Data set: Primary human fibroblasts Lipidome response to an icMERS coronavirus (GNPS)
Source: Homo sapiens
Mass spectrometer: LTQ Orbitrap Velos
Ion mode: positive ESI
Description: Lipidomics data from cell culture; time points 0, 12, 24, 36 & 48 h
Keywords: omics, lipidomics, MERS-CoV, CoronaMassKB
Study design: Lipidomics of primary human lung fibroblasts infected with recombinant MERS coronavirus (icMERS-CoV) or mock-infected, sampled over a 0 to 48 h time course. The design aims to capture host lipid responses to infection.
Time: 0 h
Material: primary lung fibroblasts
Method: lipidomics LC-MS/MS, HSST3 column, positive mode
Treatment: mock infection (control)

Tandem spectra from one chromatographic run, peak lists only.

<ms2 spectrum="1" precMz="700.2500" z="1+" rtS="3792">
<mz_values>149.0444 221.0836 222.0839 223.0801 225.0422 227.0383 239.0941 281.0501 295.1023 299.0606</mz_values>
<intensity_values>814 999 277 314 977 319 606 256 259 442</intensity_values>
</ms2>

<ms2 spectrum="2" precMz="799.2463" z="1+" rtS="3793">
<mz_values>184.0727 185.0770 253.2724 254.2744 264.2674 265.2708 266.2740 267.2774 283.2814 284.2848</mz_values>
<intensity_values>999 84 86 66 486 749 469 102 72 59</intensity_values>
</ms2>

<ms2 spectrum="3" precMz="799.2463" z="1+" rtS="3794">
<mz_values>184.0587 265.2727 266.2841 615.7573 616.7585 617.7765 618.7518 739.7097 740.6863 781.8279</mz_values>
<intensity_values>594 469 351 388 720 786 999 682 350 420</intensity_values>
</ms2>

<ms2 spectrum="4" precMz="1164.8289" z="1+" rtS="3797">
<mz_values>492.5461 539.4789 541.7354 542.4716 588.6125 1007.0059 1053.0754 1129.4264 1132.9200 1147.2056</mz_values>
<intensity_values>81 88 89 124 121 97 94 98 107 999</intensity_values>
</ms2>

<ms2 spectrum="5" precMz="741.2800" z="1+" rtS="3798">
<mz_values>370.4285 608.8304 609.8243 624.8370 681.5205 683.8245 685.7675 722.7714 723.7739 724.6594</mz_values>
<intensity_values>543 180 999 284 179 325 201 335 844 244</intensity_values>
</ms2>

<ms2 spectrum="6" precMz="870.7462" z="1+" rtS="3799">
<mz_values>124.9993 184.0727 185.0764 186.0774 264.2676 282.2779 309.2782 632.6318</mz_values>
<intensity_values>31 999 171 51 160 20 25 25</intensity_values>
</ms2>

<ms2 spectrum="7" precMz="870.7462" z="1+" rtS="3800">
<mz_values>184.0554 632.7004 650.6719 685.7759 790.5682 794.7838 807.5503 811.8406 812.7599 852.8652</mz_values>
<intensity_values>32 163 115 53 41 999 28 76 508 77</intensity_values>
</ms2>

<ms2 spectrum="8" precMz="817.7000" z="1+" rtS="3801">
<mz_values>184.0792 185.0793 186.0508 799.8197</mz_values>
<intensity_values>999 257 87 292</intensity_values>
</ms2>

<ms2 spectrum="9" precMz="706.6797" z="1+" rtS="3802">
<mz_values>95.0852 124.9994 184.0728 264.2671 327.0768 328.0810 453.2179 454.2219 579.3589 580.3611</mz_values>
<intensity_values>23 48 999 32 169 89 103 137 25 75</intensity_values>
</ms2>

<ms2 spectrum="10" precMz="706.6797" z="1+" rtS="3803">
<mz_values>184.0374 453.3747 565.6382 579.4379 580.4526 630.7041 648.7415 687.8951 688.7694 689.7238</mz_values>
<intensity_values>278 73 70 999 916 306 341 147 318 151</intensity_values>
</ms2>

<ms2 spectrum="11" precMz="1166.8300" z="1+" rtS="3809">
<mz_values>540.4921 558.3977 560.3207 577.5499 752.7042 831.9509 879.2360 882.7092 1107.0673 1149.1843</mz_values>
<intensity_values>184 133 131 135 135 145 158 152 217 999</intensity_values>
</ms2>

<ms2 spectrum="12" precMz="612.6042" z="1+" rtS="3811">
<mz_values>264.2737 264.8761 355.0870 356.2070 357.1203 366.4390 593.7355 594.7388 595.6682</mz_values>
<intensity_values>999 90 25 27 52 57 20 69 29</intensity_values>
</ms2>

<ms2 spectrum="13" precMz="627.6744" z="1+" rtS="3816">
<mz_values>132.1381 496.5443 627.6793</mz_values>
<intensity_values>193 999 30</intensity_values>
</ms2>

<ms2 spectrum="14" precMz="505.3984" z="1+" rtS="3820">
<mz_values>137.1234 151.1863 193.1988 417.3972 421.4869 429.4704 459.6507 473.5288 487.5456 488.5088</mz_values>
<intensity_values>62 101 73 70 71 62 70 64 999 193</intensity_values>
</ms2>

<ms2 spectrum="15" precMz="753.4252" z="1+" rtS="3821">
<mz_values>340.0681 361.4412 379.4341 380.0428 697.6862 734.7689 735.7512 736.5182</mz_values>
<intensity_values>157 344 999 39 90 23 116 319</intensity_values>
</ms2>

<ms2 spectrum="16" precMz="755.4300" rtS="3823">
<mz_values>361.4294 379.4225 381.4171 695.6450 696.6002 698.6555 699.7064 736.7706 737.8136 738.5443</mz_values>
<intensity_values>442 999 758 360 259 550 287 439 704 836</intensity_values>
</ms2>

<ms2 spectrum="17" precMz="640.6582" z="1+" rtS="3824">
<mz_values>296.3589 384.4441 398.4522 412.4755 454.5581 482.5884 580.7142 594.7379 606.7761 622.7695</mz_values>
<intensity_values>84 127 396 81 473 62 60 76 101 999</intensity_values>
</ms2>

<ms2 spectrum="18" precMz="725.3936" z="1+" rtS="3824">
<mz_values>95.0853 109.1009 340.0038 403.2022 557.3736 608.6680 613.4359 669.4983</mz_values>
<intensity_values>21 20 28 23 201 27 999 317</intensity_values>
</ms2>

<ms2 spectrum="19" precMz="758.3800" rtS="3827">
<mz_values>184.0175 281.0540 341.0400 355.0879 392.3400 420.3797 429.1096 503.1535 739.8291 740.7772</mz_values>
<intensity_values>493 972 190 135 110 312 583 999 151 248</intensity_values>
</ms2>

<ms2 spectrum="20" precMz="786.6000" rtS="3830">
<mz_values>184.0536 184.9104 601.7074 645.7365 726.6880 727.6959 737.6090 767.8450 768.8462 769.8621</mz_values>
<intensity_values>999 32 43 128 66 52 42 77 143 23</intensity_values>
</ms2>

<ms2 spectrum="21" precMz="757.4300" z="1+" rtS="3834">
<mz_values>342.0169 362.3909 379.4209 380.4460 381.4417 382.4286 697.6439 738.9448 739.8287 740.6061</mz_values>
<intensity_values>319 202 327 619 999 247 237 356 999 770</intensity_values>
</ms2>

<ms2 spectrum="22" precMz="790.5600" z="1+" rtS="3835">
<mz_values>184.0001 184.9800 185.9994 311.2657 312.3427 605.6414 649.7167 747.6748 771.8456 772.7830</mz_values>
<intensity_values>999 185 37 27 22 767 75 40 86 89</intensity_values>
</ms2>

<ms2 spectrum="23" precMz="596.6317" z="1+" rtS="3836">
<mz_values>239.2713 272.3354 295.3384 296.3437 300.3666 310.3731 560.7188 577.7563 578.7482 579.6800</mz_values>
<intensity_values>86 254 133 290 614 108 85 245 999 253</intensity_values>
</ms2>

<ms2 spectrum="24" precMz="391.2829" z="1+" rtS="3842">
<mz_values>113.0911 149.0103 167.0117 261.2008 279.1302 373.3367</mz_values>
<intensity_values>331 999 223 154 936 43</intensity_values>
</ms2>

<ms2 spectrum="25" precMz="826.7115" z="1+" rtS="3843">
<mz_values>183.9880 641.6377 646.7200 685.7058 766.7496 767.6282 768.7191 783.6498 808.7753 809.8751</mz_values>
<intensity_values>617 70 131 999 81 870 85 319 766 66</intensity_values>
</ms2>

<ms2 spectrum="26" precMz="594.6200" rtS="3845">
<mz_values>267.2596 295.3035 309.3447 310.3372 323.3279 327.3479 328.3757 565.7382 576.6937 577.6116</mz_values>
<intensity_values>263 235 331 322 135 92 127 59 999 61</intensity_values>
</ms2>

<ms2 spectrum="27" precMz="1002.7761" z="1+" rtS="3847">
<mz_values>660.7732 746.7474 917.7400 943.7346 967.0016 967.9568 970.9564 984.3684 985.0544 985.8677</mz_values>
<intensity_values>420 91 158 170 189 99 108 92 999 205</intensity_values>
</ms2>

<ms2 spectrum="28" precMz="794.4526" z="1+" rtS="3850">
<mz_values>184.0728 252.2676 264.2679 282.2784 616.6375 632.6302</mz_values>
<intensity_values>267 120 999 107 42 30</intensity_values>
</ms2>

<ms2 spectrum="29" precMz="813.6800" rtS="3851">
<mz_values>184.0395 606.6663 628.6227 672.6439 715.6638 726.6926 753.7523 754.7771 795.7714</mz_values>
<intensity_values>999 34 102 35 21 22 25 59 315</intensity_values>
</ms2>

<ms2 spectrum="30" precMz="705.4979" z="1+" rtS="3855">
<mz_values>184.0729 327.0774 453.2181 454.2225 579.3583 580.3644 705.4995</mz_values>
<intensity_values>103 278 705 23 999 34 722</intensity_values>
</ms2>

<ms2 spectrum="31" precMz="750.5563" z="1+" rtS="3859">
<mz_values>95.0855 146.9817 184.0729 185.0766 186.0774 361.2712 387.2883 579.3655 626.5818 705.5021</mz_values>
<intensity_values>26 26 999 271 99 31 102 31 66 66</intensity_values>
</ms2>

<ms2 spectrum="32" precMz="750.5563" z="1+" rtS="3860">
<mz_values>184.0183 364.2569 387.3170 390.3097 392.3435 626.6791 705.5906 731.7816 732.7217 733.6906</mz_values>
<intensity_values>538 830 395 637 207 481 512 288 999 257</intensity_values>
</ms2>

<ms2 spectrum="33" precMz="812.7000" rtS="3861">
<mz_values>184.0249 207.9674 605.7252 627.6343 671.7026 725.6683 731.7274 753.6490 763.7233 794.7734</mz_values>
<intensity_values>617 234 337 999 215 392 479 540 406 427</intensity_values>
</ms2>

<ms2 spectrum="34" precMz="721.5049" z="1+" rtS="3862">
<mz_values>184.0728 185.0763 453.2159 454.2213 580.3604 594.3782</mz_values>
<intensity_values>999 85 22 25 29 35</intensity_values>
</ms2>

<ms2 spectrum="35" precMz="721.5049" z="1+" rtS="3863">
<mz_values>184.0455 580.5182 593.4981 594.4817 595.4724 660.9541 685.8007 702.8510 703.8025 704.8313</mz_values>
<intensity_values>999 528 246 654 227 223 201 871 942 286</intensity_values>
</ms2>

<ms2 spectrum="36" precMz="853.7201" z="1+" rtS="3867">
<mz_values>124.9995 162.9552 184.0728 185.0765</mz_values>
<intensity_values>62 127 999 107</intensity_values>
</ms2>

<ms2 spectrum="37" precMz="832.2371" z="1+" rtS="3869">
<mz_values>149.0447 221.0841 225.0426 239.0946 281.0507 285.0091 299.0612 355.0695 359.0279 415.0360</mz_values>
<intensity_values>322 389 196 234 288 244 486 999 263 236</intensity_values>
</ms2>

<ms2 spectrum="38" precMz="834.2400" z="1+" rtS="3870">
<mz_values>149.0446 221.0840 225.0425 239.0944 281.0507 285.0091 299.0612 355.0694 356.0698 357.0670</mz_values>
<intensity_values>567 543 315 326 363 345 584 999 501 692</intensity_values>
</ms2>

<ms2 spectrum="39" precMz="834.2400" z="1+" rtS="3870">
<mz_values>281.0504 282.0643 283.0585 355.0700 356.0948 357.0716 429.1737 431.1068 505.1361 817.1400</mz_values>
<intensity_values>276 110 133 999 526 794 104 135 196 98</intensity_values>
</ms2>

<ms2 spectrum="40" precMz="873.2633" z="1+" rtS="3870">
<mz_values>146.9810 184.0728 185.0764 186.0771 813.5762</mz_values>
<intensity_values>42 999 79 32 50</intensity_values>
</ms2>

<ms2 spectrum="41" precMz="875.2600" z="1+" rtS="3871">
<mz_values>184.0665 689.7136 733.7771 734.6885 815.7021 816.7751 831.8047 832.7645 856.9760 857.8324</mz_values>
<intensity_values>157 257 618 247 999 353 424 235 284 292</intensity_values>
</ms2>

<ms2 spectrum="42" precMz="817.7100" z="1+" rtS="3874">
<mz_values>184.0121 184.9907 186.0499 799.7886</mz_values>
<intensity_values>999 147 38 235</intensity_values>
</ms2>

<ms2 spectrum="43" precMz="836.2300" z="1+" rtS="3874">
<mz_values>149.0445 184.0729 221.0839 299.0609 301.0580 355.0691 356.0692 357.0667 358.0671 652.5989</mz_values>
<intensity_values>535 454 400 415 442 567 553 999 340 300</intensity_values>
</ms2>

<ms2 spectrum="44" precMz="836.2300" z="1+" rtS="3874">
<mz_values>281.0251 282.0374 283.0190 355.0659 356.1036 357.0815 358.0935 359.1380 776.7235 777.7223</mz_values>
<intensity_values>170 127 165 500 508 999 364 295 407 219</intensity_values>
</ms2>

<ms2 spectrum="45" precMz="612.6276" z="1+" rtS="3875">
<mz_values>191.0545 262.2683 264.2254 355.0664 356.1110 357.0922 579.2155 593.6593 594.6890 595.5725</mz_values>
<intensity_values>73 348 124 588 449 999 104 74 287 173</intensity_values>
</ms2>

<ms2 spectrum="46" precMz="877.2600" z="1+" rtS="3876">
<mz_values>184.0660 735.6776 736.7925 816.8582 817.7993 818.7537 827.8381 833.8387 858.8954 859.8490</mz_values>
<intensity_values>999 640 429 204 454 491 122 331 458 527</intensity_values>
</ms2>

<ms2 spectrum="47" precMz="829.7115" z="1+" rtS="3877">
<mz_values>184.0883 185.0429 687.8776 688.9697 689.7698 770.8682 771.6823 787.7833 811.8949 812.8604</mz_values>
<intensity_values>999 138 25 67 557 29 101 35 26 396</intensity_values>
</ms2>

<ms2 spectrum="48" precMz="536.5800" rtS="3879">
<mz_values>268.3189 281.0823 284.3393 503.1729 519.1688</mz_values>
<intensity_values>69 189 161 308 999</intensity_values>
</ms2>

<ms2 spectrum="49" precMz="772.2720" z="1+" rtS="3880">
<mz_values>149.0446 167.0552 184.0730 221.0841 225.0425 239.0946 281.0506 295.1027 299.0612 355.0693</mz_values>
<intensity_values>613 164 966 999 786 624 298 329 450 129</intensity_values>
</ms2>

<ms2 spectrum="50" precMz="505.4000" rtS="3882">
<mz_values>151.1074 193.1255 264.2188 281.2342 351.3808 379.4182 393.3816 407.4763 487.5782 488.4679</mz_values>
<intensity_values>134 124 117 101 129 129 139 105 999 154</intensity_values>
</ms2>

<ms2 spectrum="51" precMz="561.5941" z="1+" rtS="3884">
<mz_values>123.0478 151.1154 165.1360 393.4846 503.5617 519.6949 525.6066 542.6815 543.6550 544.6137</mz_values>
<intensity_values>53 52 49 62 119 88 97 105 999 94</intensity_values>
</ms2>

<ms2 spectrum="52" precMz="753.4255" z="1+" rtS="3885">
<mz_values>340.0238 361.3955 379.4116 392.3772 393.4078 622.8701 696.6609 697.6903 734.9674 736.2504</mz_values>
<intensity_values>163 358 999 77 51 27 48 79 79 529</intensity_values>
</ms2>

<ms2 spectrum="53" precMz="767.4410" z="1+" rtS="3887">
<mz_values>339.9826 375.3931 393.3853 626.6515 636.7891 710.6646 711.6479 748.7842 749.8878 750.5942</mz_values>
<intensity_values>156 346 999 159 56 66 191 77 388 260</intensity_values>
</ms2>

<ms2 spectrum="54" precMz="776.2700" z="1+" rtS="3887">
<mz_values>184.0402 221.0609 222.0505 223.0990 295.0756 297.1118 370.1508 371.1375 372.1469 759.1121</mz_values>
<intensity_values>742 577 347 506 368 646 313 759 318 999</intensity_values>
</ms2>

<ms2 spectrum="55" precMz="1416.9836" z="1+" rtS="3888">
<mz_values>641.6067 781.8564 787.8070 853.8263 983.8546 1357.6733 1379.9188 1385.2600 1398.4014 1399.3401</mz_values>
<intensity_values>394 323 376 335 386 447 331 368 669 999</intensity_values>
</ms2>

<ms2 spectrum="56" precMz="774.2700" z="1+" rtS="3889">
<mz_values>149.0445 184.0728 221.0838 222.0842 223.0803 225.0424 239.0943 281.0504 295.1023 299.0608</mz_values>
<intensity_values>685 802 999 256 303 826 625 236 288 390</intensity_values>
</ms2>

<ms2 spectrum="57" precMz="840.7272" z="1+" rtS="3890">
<mz_values>146.9813 184.0728 185.0765 207.9975 655.6255 656.6239 657.6309 775.5389 780.6205 781.6236</mz_values>
<intensity_values>166 999 49 48 26 89 413 68 33 214</intensity_values>
</ms2>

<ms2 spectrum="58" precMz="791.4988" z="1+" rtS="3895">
<mz_values>184.0167 321.9462 417.4989 435.4642 605.6716 606.6246 650.7268 772.7577 773.8214 774.6479</mz_values>
<intensity_values>186 187 525 934 153 999 42 58 96 193</intensity_values>
</ms2>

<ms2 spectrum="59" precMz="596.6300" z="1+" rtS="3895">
<mz_values>267.3057 268.3085 296.3428 324.3756 340.4235 560.7061 561.6821 577.7366 578.7303 579.6878</mz_values>
<intensity_values>205 240 369 280 216 235 276 217 999 950</intensity_values>
</ms2>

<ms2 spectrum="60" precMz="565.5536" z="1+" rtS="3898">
<mz_values>253.1661 281.3106 282.2916 299.3135 309.3505 327.3221 536.6664 537.6699 546.7011 547.6559</mz_values>
<intensity_values>206 656 175 244 999 249 753 571 433 685</intensity_values>
</ms2>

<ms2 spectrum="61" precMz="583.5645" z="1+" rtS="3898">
<mz_values>229.1741 298.3290 300.3335 313.3311 519.8444 527.5895 548.6704 564.6996 565.6081 566.5905</mz_values>
<intensity_values>134 83 99 74 97 162 146 281 999 345</intensity_values>
</ms2>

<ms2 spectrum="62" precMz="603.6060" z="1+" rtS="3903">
<mz_values>95.0853 97.1010 109.1009 111.1166 121.1009 123.1165 137.1320 165.1632 183.1374 603.5999</mz_values>
<intensity_values>604 476 857 416 209 808 657 241 219 999</intensity_values>
</ms2>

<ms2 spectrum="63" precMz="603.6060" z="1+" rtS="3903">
<mz_values>393.4240 407.4762 421.4541 435.4788 449.5240 463.5482 477.5478 519.5889 567.6705 585.7098</mz_values>
<intensity_values>93 93 107 119 103 115 101 140 110 999</intensity_values>
</ms2>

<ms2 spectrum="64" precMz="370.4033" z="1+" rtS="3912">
<mz_values>138.1361 215.0783 216.2118 244.2931 283.3396 301.1858 310.2573 324.3264 326.3911 353.2679</mz_values>
<intensity_values>41 59 120 60 97 75 182 136 43 999</intensity_values>
</ms2>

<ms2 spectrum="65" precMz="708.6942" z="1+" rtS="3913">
<mz_values>409.3773 632.7082 650.7336 651.6313 652.5981 663.5344 673.7592 689.9454 690.7767 691.7401</mz_values>
<intensity_values>304 510 950 412 479 261 251 296 999 979</intensity_values>
</ms2>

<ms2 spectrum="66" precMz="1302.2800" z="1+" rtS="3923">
<mz_values>674.5997 675.7362 677.7831 693.7360 694.6183 699.6389 1242.3823 1270.3691 1284.2815 1285.1869</mz_values>
<intensity_values>389 479 379 347 349 440 537 500 945 999</intensity_values>
</ms2>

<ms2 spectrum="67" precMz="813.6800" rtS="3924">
<mz_values>184.0446 184.8866 207.9944 628.6328 753.7959 754.7524 755.8289 795.0232 795.8463 796.8162</mz_values>
<intensity_values>999 40 44 118 47 59 47 50 473 50</intensity_values>
</ms2>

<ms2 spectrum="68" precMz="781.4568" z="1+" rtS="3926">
<mz_values>340.0399 389.4470 407.4371 763.2412 764.4127</mz_values>
<intensity_values>157 417 999 38 289</intensity_values>
</ms2>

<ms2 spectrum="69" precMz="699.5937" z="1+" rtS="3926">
<mz_values>269.2242 357.2812 375.3001 385.3343 429.3267 430.1603 447.4006 681.6226</mz_values>
<intensity_values>50 436 150 24 999 21 34 432</intensity_values>
</ms2>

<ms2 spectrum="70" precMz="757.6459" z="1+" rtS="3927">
<mz_values>644.7098 645.7323 672.7979 697.8582 698.8141 699.7385 721.8861 738.8594 739.8197 740.7427</mz_values>
<intensity_values>154 98 523 199 167 729 117 280 999 121</intensity_values>
</ms2>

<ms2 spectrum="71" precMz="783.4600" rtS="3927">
<mz_values>339.9905 389.4266 390.4310 391.4595 407.4649 408.4397 409.4634 723.6683 765.7970 766.5336</mz_values>
<intensity_values>151 413 257 323 999 525 847 256 387 569</intensity_values>
</ms2>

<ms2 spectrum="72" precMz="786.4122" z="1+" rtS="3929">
<mz_values>184.0663 339.3133 392.4194 448.3972 699.8102 725.6185 726.7476 767.8541 768.8234 769.7845</mz_values>
<intensity_values>999 74 130 529 121 65 93 264 393 68</intensity_values>
</ms2>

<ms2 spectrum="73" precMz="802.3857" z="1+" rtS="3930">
<mz_values>184.0616 185.0343 661.7321 741.9935 742.8855 743.8644 744.8911 759.7953 783.9335 784.9374</mz_values>
<intensity_values>999 50 803 60 62 47 42 51 275 359</intensity_values>
</ms2>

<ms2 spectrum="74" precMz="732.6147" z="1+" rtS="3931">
<mz_values>97.1010 102.9846 120.9951 184.0728 193.0159</mz_values>
<intensity_values>22 159 633 999 112</intensity_values>
</ms2>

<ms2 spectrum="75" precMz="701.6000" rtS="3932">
<mz_values>357.2960 358.3092 359.2941 376.3239 377.3242 429.3412 430.3542 431.3457 682.6853 683.7271</mz_values>
<intensity_values>331 431 284 108 108 578 999 748 660 809</intensity_values>
</ms2>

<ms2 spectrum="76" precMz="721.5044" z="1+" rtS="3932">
<mz_values>184.0730 347.2911 397.2738</mz_values>
<intensity_values>194 60 999</intensity_values>
</ms2>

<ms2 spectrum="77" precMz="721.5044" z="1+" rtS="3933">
<mz_values>184.0511 347.3167 397.2972 398.1874 702.7791 703.7388 704.7263</mz_values>
<intensity_values>26 20 999 24 47 46 29</intensity_values>
</ms2>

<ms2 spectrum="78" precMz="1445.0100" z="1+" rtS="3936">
<mz_values>814.7021 845.7721 853.7043 855.8828 869.7157 871.4844 872.3767 1399.8912 1426.3395 1427.3497</mz_values>
<intensity_values>293 289 434 264 520 999 277 340 352 473</intensity_values>
</ms2>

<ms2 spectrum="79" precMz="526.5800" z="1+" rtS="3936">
<mz_values>268.2998 269.3033 270.3067 296.3310 297.3343 298.3377 301.3292 507.5698 508.5732 526.5829</mz_values>
<intensity_values>187 229 36 158 255 46 28 178 71 999</intensity_values>
</ms2>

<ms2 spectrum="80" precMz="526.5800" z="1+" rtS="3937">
<mz_values>507.8625 508.8760</mz_values>
<intensity_values>999 42</intensity_values>
</ms2>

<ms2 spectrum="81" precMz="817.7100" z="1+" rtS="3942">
<mz_values>184.0619 185.0595 186.0554 676.8014 757.6279 798.9641 799.8529</mz_values>
<intensity_values>999 147 47 67 29 41 305</intensity_values>
</ms2>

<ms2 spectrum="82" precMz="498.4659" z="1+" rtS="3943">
<mz_values>497.5484 498.2541 498.3188 498.4658 498.5423</mz_values>
<intensity_values>149 5 6 999 32</intensity_values>
</ms2>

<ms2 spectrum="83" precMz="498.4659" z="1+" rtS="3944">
<mz_values>339.4685 479.6448</mz_values>
<intensity_values>800 999</intensity_values>
</ms2>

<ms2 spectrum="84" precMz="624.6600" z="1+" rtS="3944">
<mz_values>267.3040 268.2937 296.3690 323.3709 324.3773 356.4391 357.3214 588.8083 605.7769 606.7937</mz_values>
<intensity_values>146 138 50 148 200 999 54 42 117 415</intensity_values>
</ms2>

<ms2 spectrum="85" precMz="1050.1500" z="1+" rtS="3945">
<mz_values>268.2995 296.3307 524.5766 525.5795 526.5831 527.5867</mz_values>
<intensity_values>26 25 473 999 557 42</intensity_values>
</ms2>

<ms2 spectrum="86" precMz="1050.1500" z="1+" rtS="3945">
<mz_values>524.8844 525.7230 526.6329</mz_values>
<intensity_values>644 999 519</intensity_values>
</ms2>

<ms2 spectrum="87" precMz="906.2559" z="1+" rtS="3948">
<mz_values>149.0445 221.0839 225.0424 239.0944 281.0505 299.0610 341.0168 355.0692 359.0276 429.0878</mz_values>
<intensity_values>460 580 410 340 296 529 438 999 839 311</intensity_values>
</ms2>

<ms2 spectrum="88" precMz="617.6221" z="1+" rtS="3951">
<mz_values>267.2560 309.2764 337.3368 351.3958 365.3867 379.3932 393.4272 407.4497 435.4843 599.7180</mz_values>
<intensity_values>123 131 114 117 127 111 153 125 132 999</intensity_values>
</ms2>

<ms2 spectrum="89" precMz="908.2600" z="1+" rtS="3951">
<mz_values>149.0446 221.0840 225.0426 239.0945 299.0611 341.0167 355.0694 357.0667 359.0277 361.0254</mz_values>
<intensity_values>809 813 638 493 620 465 999 512 940 496</intensity_values>
</ms2>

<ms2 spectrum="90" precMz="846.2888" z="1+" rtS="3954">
<mz_values>149.0445 167.0550 184.0728 185.0765 221.0838 225.0424 239.0943 281.0502 295.1023 299.0609</mz_values>
<intensity_values>229 68 999 103 417 354 245 127 127 183</intensity_values>
</ms2>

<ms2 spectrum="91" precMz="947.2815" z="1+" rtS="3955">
<mz_values>829.8600 883.9553 886.7825 887.8077 888.9775 897.8767 911.2627 912.1124 929.0060 930.0771</mz_values>
<intensity_values>106 181 206 206 178 120 202 213 999 644</intensity_values>
</ms2>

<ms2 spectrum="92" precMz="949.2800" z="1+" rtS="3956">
<mz_values>863.9034 888.9703 891.0037 913.0214 913.9181 917.0167 931.0936 932.0374 933.1844 944.0752</mz_values>
<intensity_values>223 177 216 145 404 149 999 710 200 164</intensity_values>
</ms2>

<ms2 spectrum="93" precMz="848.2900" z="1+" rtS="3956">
<mz_values>149.0445 184.0728 221.0838 222.0841 225.0423 226.0423 239.0943 281.0503 295.1025 299.0607</mz_values>
<intensity_values>656 835 999 208 803 224 547 235 268 370</intensity_values>
</ms2>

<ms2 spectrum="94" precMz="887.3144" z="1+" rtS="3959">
<mz_values>184.1097 630.6997 827.0347 827.8456 828.8964 850.9750 851.8899 869.0068 869.9305 870.6968</mz_values>
<intensity_values>109 105 294 383 277 124 156 999 820 133</intensity_values>
</ms2>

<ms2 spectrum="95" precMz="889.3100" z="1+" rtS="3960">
<mz_values>801.8628 828.8838 829.7928 830.8350 831.8506 854.0100 856.8436 870.8865 871.8992 872.9677</mz_values>
<intensity_values>201 209 424 552 227 153 199 999 979 206</intensity_values>
</ms2>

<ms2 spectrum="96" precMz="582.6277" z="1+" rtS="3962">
<mz_values>286.3296 298.3105 301.3658 328.3793 522.5492 524.4803 547.6635 563.7697 564.6569 565.6138</mz_values>
<intensity_values>220 175 165 113 119 161 225 644 999 741</intensity_values>
</ms2>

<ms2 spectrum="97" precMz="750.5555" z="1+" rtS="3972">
<mz_values>95.0854 107.0858 109.1009 121.1009 124.9992 184.0728 185.0767 186.0770 296.3309 522.5588</mz_values>
<intensity_values>82 35 43 42 32 999 231 93 33 36</intensity_values>
</ms2>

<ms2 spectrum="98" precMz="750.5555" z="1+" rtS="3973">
<mz_values>184.0202 364.3945 387.3608 390.2996 392.3880 626.7554 690.7704 731.8226 732.7823 733.8008</mz_values>
<intensity_values>258 554 238 468 163 205 146 357 999 349</intensity_values>
</ms2>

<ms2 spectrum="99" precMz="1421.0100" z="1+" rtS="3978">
<mz_values>818.7108 845.6925 846.7528 872.8430 1053.9843 1306.5522 1361.1830 1389.1328 1402.5671 1403.4227</mz_values>
<intensity_values>380 258 323 448 257 237 751 310 562 999</intensity_values>
</ms2>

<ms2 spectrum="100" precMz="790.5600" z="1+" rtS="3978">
<mz_values>184.0771 185.0099 605.6658 606.5982 649.6563 747.6525 771.9412 772.9238 773.8082</mz_values>
<intensity_values>259 45 999 30 56 28 55 86 25</intensity_values>
</ms2>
